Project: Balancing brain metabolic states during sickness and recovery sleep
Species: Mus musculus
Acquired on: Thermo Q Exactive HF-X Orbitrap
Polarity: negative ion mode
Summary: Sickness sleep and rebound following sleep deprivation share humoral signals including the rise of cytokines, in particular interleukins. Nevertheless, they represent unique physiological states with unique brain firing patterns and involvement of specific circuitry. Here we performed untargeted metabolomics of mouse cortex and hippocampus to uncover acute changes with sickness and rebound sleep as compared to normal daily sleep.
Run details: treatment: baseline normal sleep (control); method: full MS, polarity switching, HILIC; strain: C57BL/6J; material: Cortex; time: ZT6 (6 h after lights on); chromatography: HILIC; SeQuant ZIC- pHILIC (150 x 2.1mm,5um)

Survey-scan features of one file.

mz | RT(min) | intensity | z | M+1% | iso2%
148.0515 | 4.63 | 1.5e6 | - | - | -
134.0360 | 4.63 | 1.5e6 | 1 | 7 | -
133.0520 | 4.63 | 1.5e6 | - | - | -
83.0250 | 4.63 | 1.5e6 | - | - | -
147.0676 | 4.63 | 1.3e6 | - | - | -
124.0515 | 4.63 | 1.3e6 | - | - | -
120.0566 | 4.63 | 1.3e6 | - | - | -
145.0519 | 4.63 | 1.2e6 | - | - | -
122.0359 | 4.63 | 1.2e6 | - | - | -
118.0410 | 4.63 | 1.2e6 | - | - | -
111.0199 | 4.63 | 1.2e6 | - | - | -
136.0514 | 4.63 | 1.1e6 | - | - | -
92.0254 | 4.63 | 8.4e5 | - | - | -
105.0457 | 4.63 | 7.8e5 | - | - | -
150.0672 | 4.63 | 7.5e5 | - | - | -
186.0785 | 4.63 | 6.8e5 | - | - | -
189.0778 | 4.63 | 6.4e5 | - | - | -
162.0672 | 4.63 | 5.9e5 | - | - | -
110.0359 | 4.63 | 5.6e5 | - | - | -
253.1292 | 4.63 | 5.3e5 | - | - | -
173.0828 | 4.63 | 5.0e5 | - | - | -
161.0463 | 4.63 | 4.8e5 | - | - | -
82.0410 | 4.63 | 4.7e5 | - | - | -
138.0671 | 4.63 | 4.7e5 | - | - | -
108.0208 | 4.63 | 4.6e5 | - | - | -
187.0619 | 4.63 | 4.3e5 | - | - | -
95.0250 | 4.63 | 4.3e5 | - | - | -
108.0566 | 4.63 | 4.2e5 | - | - | -
123.0215 | 4.63 | 4.0e5 | - | - | -
137.0354 | 4.63 | 3.6e5 | - | - | -
111.0563 | 4.63 | 3.6e5 | - | - | -
152.0464 | 4.63 | 3.6e5 | - | - | -
201.0776 | 4.63 | 3.1e5 | - | - | -
173.0461 | 4.63 | 3.1e5 | - | - | -
204.0883 | 4.63 | 2.8e5 | - | - | -
121.0294 | 4.65 | 4.4e6 | - | - | -
69.0345 | 4.65 | 1.2e6 | - | - | -
143.1076 | 4.67 | 3.6e6 | - | - | -
179.0560 | 4.67 | 8.0e5 | - | - | -
220.1467 | 4.67 | 4.9e5 | - | - | -
125.0020 | 4.67 | 3.7e5 | - | - | -
181.0716 | 4.67 | 3.3e5 | - | - | -
405.1242 | 4.69 | 3.4e5 | - | - | -
134.0490 | 4.71 | 1.3e6 | - | - | -
79.9573 | 4.71 | 7.5e5 | - | - | -
135.0790 | 4.71 | 7.3e5 | - | - | -
123.0216 | 4.71 | 6.4e5 | - | - | -
125.9906 | 4.71 | 4.8e5 | - | - | -
125.9945 | 4.73 | 1.3e6 | - | - | -
336.0791 | 4.73 | 1.1e6 | - | - | -
106.9807 | 4.73 | 4.7e5 | - | - | -
157.1232 | 4.75 | 4.7e6 | - | - | -
219.1753 | 4.75 | 2.8e6 | - | - | -
317.0180 | 4.75 | 6.5e5 | - | - | -
135.0540 | 4.75 | 4.1e5 | - | - | -
315.0027 | 4.75 | 4.0e5 | - | - | -
272.9720 | 4.75 | 2.9e5 | - | - | -
101.0607 | 4.77 | 4.6e6 | - | - | -
93.0345 | 4.77 | 4.0e6 | - | - | -
76.9700 | 4.77 | 5.3e5 | - | - | -
110.0246 | 4.77 | 5.0e5 | - | - | -
387.1215 | 4.77 | 3.6e5 | 1 | 15 | -
166.9935 | 4.78 | 1.1e6 | - | - | -
107.0362 | 4.78 | 7.9e5 | - | - | -
91.0300 | 4.78 | 6.8e5 | - | - | -
132.0566 | 4.78 | 6.4e5 | - | - | -
124.9796 | 4.78 | 4.0e5 | - | - | -
148.0515 | 4.78 | 3.4e5 | - | - | -
133.0518 | 4.78 | 2.9e5 | - | - | -
144.0301 | 4.80 | 3.2e5 | - | - | -
152.0352 | 4.82 | 6.3e5 | - | - | -
123.0215 | 4.82 | 5.6e5 | - | - | -
135.9449 | 4.84 | 9.4e5 | - | - | -
369.0606 | 4.86 | 2.9e6 | 1 | 12 | 4
110.0246 | 4.86 | 6.1e5 | 1 | 9 | 51
454.1500 | 4.86 | 4.8e5 | - | - | -
191.0196 | 4.90 | 4.6e6 | - | - | -
93.0345 | 4.90 | 3.7e6 | - | - | -
73.0294 | 4.90 | 2.3e6 | - | - | -
119.0348 | 4.90 | 4.9e5 | - | - | -
91.0300 | 4.92 | 8.7e5 | - | - | -
82.0410 | 4.92 | 8.0e5 | - | - | -
107.0362 | 4.92 | 7.7e5 | - | - | -
84.0090 | 4.95 | 1.2e6 | - | - | -
245.0777 | 4.95 | 4.8e5 | - | - | -
121.0294 | 4.97 | 4.4e6 | - | - | -
103.0148 | 4.99 | 4.4e6 | 1 | 2 | -
166.9935 | 4.99 | 1.1e6 | - | - | -
89.0243 | 5.01 | 2.9e6 | - | - | -
82.0410 | 5.03 | 4.3e6 | - | - | -
83.0250 | 5.03 | 4.2e6 | - | - | -
91.0301 | 5.03 | 4.0e6 | - | - | -
145.0519 | 5.03 | 4.0e6 | - | - | -
136.0515 | 5.03 | 3.8e6 | - | - | -
148.0516 | 5.03 | 3.8e6 | - | - | -
134.0359 | 5.03 | 3.1e6 | - | - | -
124.0515 | 5.03 | 3.0e6 | - | - | -
120.0566 | 5.03 | 2.6e6 | - | - | -
133.0519 | 5.03 | 2.5e6 | - | - | -
150.0671 | 5.03 | 2.4e6 | - | - | -
122.0359 | 5.03 | 2.3e6 | - | - | -
92.0254 | 5.03 | 2.1e6 | - | - | -
123.0563 | 5.03 | 2.1e6 | - | - | -
159.0675 | 5.03 | 2.1e6 | - | - | -
134.0723 | 5.03 | 1.7e6 | - | - | -
110.0359 | 5.03 | 1.6e6 | - | - | -
130.0409 | 5.03 | 1.5e6 | - | - | -
162.0672 | 5.03 | 1.5e6 | - | - | -
134.0471 | 5.03 | 1.5e6 | - | - | -
118.0410 | 5.03 | 1.5e6 | - | - | -
111.0563 | 5.03 | 1.4e6 | - | - | -
138.0671 | 5.03 | 1.4e6 | - | - | -
186.0784 | 5.03 | 1.3e6 | - | - | -
95.0250 | 5.03 | 1.3e6 | - | - | -
97.0406 | 5.03 | 1.3e6 | - | - | -
107.0251 | 5.03 | 1.2e6 | - | - | -
189.0779 | 5.03 | 1.1e6 | - | - | -
105.0457 | 5.03 | 1.1e6 | - | - | -
107.0442 | 5.03 | 1.0e6 | - | - | -
112.0408 | 5.03 | 1.0e6 | - | - | -
68.0141 | 5.03 | 1.0e6 | - | - | -
125.0355 | 5.03 | 9.7e5 | - | - | -
81.0458 | 5.03 | 9.0e5 | - | - | -
121.0406 | 5.03 | 8.4e5 | - | - | -
112.0515 | 5.03 | 7.9e5 | - | - | -
98.0246 | 5.03 | 7.3e5 | - | - | -
187.0621 | 5.03 | 6.8e5 | - | - | -
127.0512 | 5.03 | 6.8e5 | - | - | -
126.0308 | 5.03 | 6.2e5 | - | - | -
139.0512 | 5.03 | 5.6e5 | - | - | -
159.0307 | 5.03 | 5.6e5 | - | - | -
137.0354 | 5.03 | 5.4e5 | - | - | -
204.0885 | 5.03 | 4.9e5 | - | - | -
185.0825 | 5.03 | 4.9e5 | - | - | -
113.0355 | 5.03 | 4.7e5 | - | - | -
201.0776 | 5.03 | 4.6e5 | - | - | -
138.0307 | 5.03 | 4.5e5 | - | - | -
164.0827 | 5.03 | 4.5e5 | - | - | -
161.0626 | 5.03 | 3.7e5 | - | - | -
147.0300 | 5.03 | 3.3e5 | - | - | -
200.0564 | 5.03 | 3.1e5 | - | - | -
123.0200 | 5.03 | 3.0e5 | - | - | -
143.1076 | 5.07 | 3.4e6 | - | - | -
96.9695 | 5.07 | 1.5e6 | - | - | -
328.0450 | 5.07 | 9.0e5 | 1 | 11 | -
76.9700 | 5.07 | 6.0e5 | - | - | -
121.0294 | 5.09 | 4.6e6 | - | - | -
164.0716 | 5.09 | 4.4e6 | - | - | -
129.0920 | 5.09 | 2.7e6 | - | - | -
73.0294 | 5.09 | 2.2e6 | - | - | -
173.0954 | 5.12 | 7.3e5 | - | - | -
255.2329 | 5.14 | 3.1e6 | - | - | -
322.1141 | 5.14 | 5.0e5 | - | - | -
121.0294 | 5.16 | 4.5e6 | - | - | -
93.0345 | 5.16 | 3.9e6 | - | - | -
87.0451 | 5.16 | 3.7e6 | - | - | -
143.1076 | 5.16 | 3.5e6 | - | - | -
193.0716 | 5.16 | 8.6e5 | - | - | -
189.0403 | 5.16 | 6.7e5 | - | - | -
102.0559 | 5.16 | 5.9e5 | - | - | -
105.0556 | 5.16 | 5.7e5 | - | - | -
346.1188 | 5.16 | 3.6e5 | 1 | 15 | -
146.0457 | 5.18 | 1.5e6 | - | - | -
138.0195 | 5.20 | 3.5e6 | - | - | -
94.9901 | 5.20 | 2.8e5 | - | - | -
173.0954 | 5.22 | 1.2e6 | - | - | -
156.0752 | 5.24 | 3.9e5 | - | - | -
129.0192 | 5.26 | 4.3e6 | - | - | -
217.0828 | 5.26 | 1.4e6 | 1 | 10 | -
237.1244 | 5.27 | 2.3e6 | - | - | -
84.0090 | 5.27 | 1.1e6 | 1 | 5 | -
146.0457 | 5.33 | 1.3e6 | - | - | -
173.0954 | 5.33 | 9.7e5 | - | - | -
75.0087 | 5.33 | 8.5e5 | - | - | -
138.0195 | 5.35 | 3.6e6 | - | - | -
99.0087 | 5.35 | 5.6e5 | - | - | -
91.0300 | 5.35 | 4.7e5 | - | - | -
101.0607 | 5.37 | 4.7e6 | - | - | -
235.0822 | 5.37 | 2.3e6 | 1 | 10 | -
85.0294 | 5.37 | 1.2e6 | - | - | -
109.0406 | 5.44 | 3.2e6 | - | - | -
121.0518 | 5.44 | 2.4e6 | - | - | -
132.0566 | 5.44 | 2.4e6 | - | - | -
163.0624 | 5.44 | 1.7e6 | - | - | -
83.0250 | 5.44 | 1.6e6 | - | - | -
82.0410 | 5.44 | 1.4e6 | - | - | -
148.0516 | 5.44 | 1.4e6 | - | - | -
136.0515 | 5.44 | 1.3e6 | - | - | -
131.0362 | 5.44 | 1.2e6 | - | - | -
145.0519 | 5.44 | 1.2e6 | - | - | -
91.0301 | 5.44 | 1.2e6 | - | - | -
133.0519 | 5.44 | 1.1e6 | - | - | -
134.0359 | 5.44 | 1.1e6 | - | - | -
120.0566 | 5.44 | 9.6e5 | - | - | -
124.0515 | 5.44 | 9.1e5 | - | - | -
122.0359 | 5.44 | 9.0e5 | - | - | -
147.0675 | 5.44 | 8.7e5 | - | - | -
150.0672 | 5.44 | 8.7e5 | - | - | -
159.0670 | 5.44 | 7.1e5 | - | - | -
157.0513 | 5.44 | 7.1e5 | - | - | -
175.0624 | 5.44 | 7.0e5 | - | - | -
102.0559 | 5.44 | 6.1e5 | - | - | -
130.0409 | 5.44 | 6.0e5 | - | - | -
177.0781 | 5.44 | 6.0e5 | - | - | -
118.0410 | 5.44 | 5.9e5 | - | - | -
108.0203 | 5.44 | 5.6e5 | - | - | -
149.0463 | 5.44 | 5.2e5 | - | - | -
186.0784 | 5.44 | 4.9e5 | - | - | -
95.0250 | 5.44 | 4.9e5 | - | - | -
173.0828 | 5.44 | 4.8e5 | - | - | -
189.0777 | 5.44 | 4.8e5 | - | - | -
110.0359 | 5.44 | 4.8e5 | - | - | -
138.0671 | 5.44 | 4.6e5 | - | - | -
105.0457 | 5.44 | 4.3e5 | - | - | -
161.0462 | 5.44 | 3.7e5 | - | - | -
121.0406 | 5.44 | 3.7e5 | - | - | -
146.0722 | 5.44 | 3.7e5 | - | - | -
134.0723 | 5.44 | 3.7e5 | - | - | -
125.0355 | 5.44 | 3.4e5 | - | - | -
108.0566 | 5.44 | 3.3e5 | - | - | -
97.0406 | 5.44 | 3.2e5 | - | - | -
187.0619 | 5.44 | 3.1e5 | - | - | -
81.0457 | 5.44 | 2.9e5 | - | - | -
166.0618 | 5.44 | 2.8e5 | - | - | -
198.0783 | 5.44 | 2.8e5 | - | - | -
152.0464 | 5.44 | 2.8e5 | - | - | -
96.9695 | 5.46 | 1.4e6 | - | - | -
112.9860 | 5.46 | 6.5e5 | - | - | -
84.0090 | 5.50 | 1.1e6 | - | - | -
95.9801 | 5.50 | 7.0e5 | - | - | -
121.0294 | 5.52 | 4.1e6 | - | - | -
146.0458 | 5.52 | 8.1e5 | - | - | -
112.9855 | 5.52 | 7.4e5 | - | - | -
123.0215 | 5.52 | 2.9e5 | - | - | -
101.0607 | 5.54 | 4.4e6 | - | - | -
87.0451 | 5.54 | 3.6e6 | - | - | -
76.9700 | 5.54 | 5.9e5 | - | - | -
94.9901 | 5.54 | 2.9e5 | - | - | -
143.1076 | 5.56 | 3.3e6 | - | - | -
147.0297 | 5.56 | 3.4e5 | - | - | -
187.0723 | 5.58 | 1.9e6 | 1 | 8 | -
138.0195 | 5.60 | 3.6e6 | - | - | -
166.9935 | 5.60 | 1.2e6 | - | - | -
84.0090 | 5.60 | 1.1e6 | - | - | -
123.0215 | 5.60 | 3.3e5 | - | - | -
129.0192 | 5.61 | 4.2e6 | - | - | -
93.0345 | 5.61 | 3.8e6 | - | - | -
129.0920 | 5.61 | 2.6e6 | - | - | -
102.0559 | 5.63 | 6.2e5 | - | - | -
94.9902 | 5.69 | 3.1e5 | - | - | -
102.0559 | 5.71 | 6.8e5 | - | - | -
95.9801 | 5.73 | 7.1e5 | - | - | -
123.0215 | 5.73 | 3.8e5 | - | - | -
132.0566 | 5.77 | 2.4e6 | - | - | -
134.0471 | 5.77 | 2.1e6 | - | - | -
124.9913 | 5.77 | 1.2e6 | - | - | -
145.0519 | 5.77 | 1.0e6 | - | - | -
163.0624 | 5.77 | 9.0e5 | - | - | -
171.0668 | 5.77 | 7.9e5 | - | - | -
118.0410 | 5.77 | 6.9e5 | - | - | -
157.0513 | 5.77 | 6.8e5 | - | - | -
159.0670 | 5.77 | 6.0e5 | - | - | -
189.0778 | 5.77 | 4.0e5 | - | - | -
177.0781 | 5.77 | 4.0e5 | - | - | -
162.0672 | 5.77 | 3.4e5 | - | - | -
108.0203 | 5.77 | 3.3e5 | - | - | -
135.0311 | 5.77 | 3.1e5 | - | - | -
149.0467 | 5.77 | 3.1e5 | - | - | -
91.0220 | 5.79 | 4.7e6 | - | - | -
85.0294 | 5.80 | 9.6e5 | - | - | -
109.0406 | 5.82 | 1.6e6 | - | - | -
121.0518 | 5.82 | 1.4e6 | - | - | -
83.0250 | 5.82 | 5.7e5 | - | - | -
136.0515 | 5.82 | 5.5e5 | - | - | -
82.0410 | 5.82 | 4.2e5 | - | - | -
124.0515 | 5.82 | 3.7e5 | - | - | -
106.0410 | 5.84 | 4.6e6 | 1 | 5 | 1
107.0362 | 5.84 | 3.4e6 | - | - | -
131.0362 | 5.84 | 8.2e5 | - | - | -
148.0515 | 5.84 | 8.1e5 | - | - | -
133.0519 | 5.84 | 7.9e5 | - | - | -
134.0359 | 5.84 | 6.8e5 | - | - | -
91.0301 | 5.84 | 6.7e5 | - | - | -
147.0675 | 5.84 | 6.3e5 | - | - | -
120.0566 | 5.84 | 5.7e5 | - | - | -
122.0358 | 5.84 | 5.6e5 | - | - | -
130.0409 | 5.84 | 4.6e5 | - | - | -
150.0671 | 5.84 | 4.4e5 | - | - | -
173.0831 | 5.84 | 4.2e5 | - | - | -
105.0457 | 5.84 | 3.7e5 | - | - | -
130.0872 | 5.86 | 2.8e6 | - | - | -
80.9168 | 5.86 | 1.3e6 | - | - | -
140.9192 | 5.86 | 4.1e5 | - | - | -
78.9188 | 5.88 | 1.1e6 | - | - | -
123.0215 | 5.88 | 4.6e5 | - | - | -
142.9171 | 5.90 | 3.7e5 | - | - | -
138.0195 | 5.92 | 3.7e6 | - | - | -
166.9935 | 5.92 | 1.3e6 | - | - | -
270.9458 | 5.92 | 8.1e5 | - | - | -
272.9438 | 5.92 | 8.1e5 | 1 | 8 | -
112.9855 | 5.92 | 7.2e5 | - | - | -
143.1076 | 5.94 | 3.2e6 | - | - | -
107.0362 | 5.96 | 3.8e5 | - | - | -
132.0301 | 5.96 | 3.5e5 | - | - | -
101.0607 | 5.97 | 4.5e6 | - | - | -
96.9695 | 5.97 | 1.6e6 | - | - | -
129.0192 | 5.99 | 4.5e6 | - | - | -
174.9565 | 5.99 | 5.4e5 | - | - | -
93.0345 | 6.01 | 3.8e6 | - | - | -
87.0451 | 6.01 | 3.5e6 | - | - | -
73.0294 | 6.01 | 2.2e6 | - | - | -
151.0399 | 6.01 | 7.3e5 | - | - | -
136.1010 | 6.01 | 4.3e5 | - | - | -
116.0716 | 6.01 | 3.7e5 | - | - | -
270.1016 | 6.01 | 3.3e5 | - | - | -
121.0294 | 6.03 | 4.3e6 | - | - | -
138.0195 | 6.03 | 3.8e6 | - | - | -
143.1076 | 6.03 | 3.3e6 | - | - | -
169.0981 | 6.03 | 1.1e6 | 1 | 10 | -
76.9700 | 6.03 | 7.6e5 | - | - | -
102.0559 | 6.03 | 7.2e5 | - | - | -
172.9578 | 6.03 | 5.5e5 | - | - | -
155.0461 | 6.03 | 4.5e5 | - | - | -
178.0720 | 6.03 | 4.4e5 | - | - | -
264.1088 | 6.03 | 3.5e5 | - | - | -
94.9900 | 6.05 | 3.6e5 | - | - | -
173.0090 | 6.09 | 6.6e5 | - | - | -
123.0215 | 6.09 | 6.1e5 | - | - | -
129.0193 | 6.11 | 4.7e6 | - | - | -
129.0920 | 6.11 | 2.6e6 | - | - | -
84.0090 | 6.11 | 1.2e6 | - | - | -
200.0409 | 6.11 | 9.6e5 | - | - | -
95.9801 | 6.11 | 8.4e5 | - | - | -
112.9855 | 6.12 | 7.2e5 | - | - | -
174.9565 | 6.12 | 6.2e5 | - | - | -
102.0559 | 6.14 | 6.8e5 | - | - | -
166.9936 | 6.16 | 1.5e6 | - | - | -
95.9801 | 6.16 | 8.6e5 | - | - | -
143.1076 | 6.24 | 3.4e6 | - | - | -
174.9565 | 6.24 | 7.3e5 | - | - | -
151.0399 | 6.24 | 6.8e5 | - | - | -
105.0192 | 6.24 | 4.4e5 | - | - | -
106.0410 | 6.26 | 1.4e6 | - | - | -
107.0362 | 6.26 | 1.2e6 | - | - | -
173.0090 | 6.26 | 8.0e5 | - | - | -
132.0566 | 6.26 | 7.5e5 | - | - | -
109.0406 | 6.26 | 7.1e5 | - | - | -
121.0518 | 6.26 | 4.2e5 | - | - | -
148.0516 | 6.26 | 3.2e5 | - | - | -
133.0519 | 6.26 | 3.1e5 | - | - | -
134.0359 | 6.26 | 2.9e5 | - | - | -
135.0311 | 6.28 | 2.4e6 | 1 | 5 | -
478.1613 | 6.29 | 8.6e5 | 1 | 20 | -
78.9590 | 6.29 | 5.2e5 | - | - | -
268.0708 | 6.29 | 3.9e5 | - | - | -
94.9902 | 6.29 | 3.3e5 | - | - | -
138.0195 | 6.31 | 3.8e6 | - | - | -
129.0920 | 6.31 | 2.5e6 | - | - | -
449.0245 | 6.31 | 4.0e5 | 1 | 17 | -
389.0490 | 6.31 | 4.0e5 | 1 | 14 | -
535.1543 | 6.31 | 3.6e5 | 1 | 22 | -
254.0153 | 6.31 | 3.5e5 | - | - | -
102.0559 | 6.33 | 7.4e5 | - | - | -
123.0215 | 6.33 | 6.6e5 | - | - | -
121.0294 | 6.37 | 4.0e6 | - | - | -
151.0260 | 6.37 | 4.0e6 | 1 | 6 | -
154.0575 | 6.39 | 1.7e6 | - | - | -
170.9968 | 6.39 | 1.2e6 | - | - | -
303.0112 | 6.39 | 4.3e5 | - | - | -
106.0410 | 6.41 | 1.1e6 | - | - | -
174.9566 | 6.41 | 9.9e5 | - | - | -
107.0362 | 6.41 | 9.8e5 | - | - | -
132.0566 | 6.41 | 5.0e5 | - | - | -
78.9590 | 6.41 | 4.6e5 | - | - | -
148.0515 | 6.41 | 3.1e5 | - | - | -
73.0294 | 6.43 | 2.1e6 | - | - | -
391.0647 | 6.43 | 1.0e6 | - | - | -
115.0399 | 6.43 | 9.8e5 | - | - | -
76.9700 | 6.43 | 8.4e5 | - | - | -
129.0920 | 6.44 | 2.4e6 | - | - | -
96.9695 | 6.44 | 1.9e6 | - | - | -
147.0298 | 6.44 | 1.4e6 | - | - | -
410.1254 | 6.44 | 4.7e5 | - | - | -
380.9886 | 6.44 | 4.6e5 | - | - | -
123.9019 | 6.44 | 3.6e5 | - | - | -
173.0090 | 6.46 | 1.4e6 | - | - | -
390.1340 | 6.46 | 6.4e5 | 1 | 17 | -
152.9957 | 6.48 | 8.6e5 | - | - | -
98.9667 | 6.48 | 3.8e5 | - | - | -
143.1076 | 6.50 | 3.1e6 | - | - | -
163.0611 | 6.50 | 1.3e6 | 1 | 6 | -
78.9590 | 6.50 | 5.1e5 | - | - | -
96.9696 | 6.52 | 4.3e6 | - | - | -
148.0437 | 6.52 | 2.0e6 | 1 | 7 | 5
101.0607 | 6.56 | 4.4e6 | - | - | -
147.0298 | 6.56 | 1.4e6 | - | - | -
84.0090 | 6.56 | 1.3e6 | - | - | -
96.9773 | 6.56 | 7.5e5 | - | - | -
174.9565 | 6.60 | 1.1e6 | - | - | -
95.9801 | 6.60 | 1.0e6 | - | - | -
